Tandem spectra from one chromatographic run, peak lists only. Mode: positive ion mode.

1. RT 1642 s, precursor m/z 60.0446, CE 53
m/e: 52.4943
Abundance: 999

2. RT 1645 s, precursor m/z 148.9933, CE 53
m/e: 51.9334, 69.9286, 104.0205, 107.9670
Abundance: 476, 604, 639, 999

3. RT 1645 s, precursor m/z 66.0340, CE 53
m/e: 51.8318, 53.7143, 59.8103, 66.0340
Abundance: 25, 29, 27, 999

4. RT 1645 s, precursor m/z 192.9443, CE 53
m/e: 58.9763, 69.9961, 92.0041, 100.9466, 137.1495, 179.1671, 192.9471
Abundance: 213, 266, 999, 219, 263, 236, 231

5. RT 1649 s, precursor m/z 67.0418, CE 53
m/e: 54.2810, 54.5135
Abundance: 999, 862

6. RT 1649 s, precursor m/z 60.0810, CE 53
m/e: 54.9971, 60.0811
Abundance: 5, 999

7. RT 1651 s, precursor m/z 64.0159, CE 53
m/e: 50.4420, 51.9331, 52.6889, 53.8931, 64.0184
Abundance: 411, 379, 377, 399, 999

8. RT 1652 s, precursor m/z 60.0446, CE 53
m/e: 60.0447, 60.0811
Abundance: 135, 999

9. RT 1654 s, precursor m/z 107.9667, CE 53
m/e: 63.0000, 72.0810, 77.9338, 92.0029
Abundance: 999, 259, 225, 334

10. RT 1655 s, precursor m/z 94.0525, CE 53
m/e: 52.0186, 60.1324, 62.5659, 66.8373, 83.8891
Abundance: 999, 892, 920, 917, 796

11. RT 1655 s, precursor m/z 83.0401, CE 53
m/e: 54.9114, 57.0701, 61.0283, 74.0964
Abundance: 197, 241, 200, 999

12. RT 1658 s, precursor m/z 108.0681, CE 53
m/e: 63.0000, 72.0811
Abundance: 999, 437

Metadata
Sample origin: Mus musculus
Acquired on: Thermo Q Exactive Orbitrap
Preparation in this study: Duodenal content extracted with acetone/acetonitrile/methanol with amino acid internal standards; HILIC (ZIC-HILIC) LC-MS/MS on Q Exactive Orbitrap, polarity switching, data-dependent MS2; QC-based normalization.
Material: duodenum intestinal content
Time: 4 h after injection
Treatment: vehicle (saline)
This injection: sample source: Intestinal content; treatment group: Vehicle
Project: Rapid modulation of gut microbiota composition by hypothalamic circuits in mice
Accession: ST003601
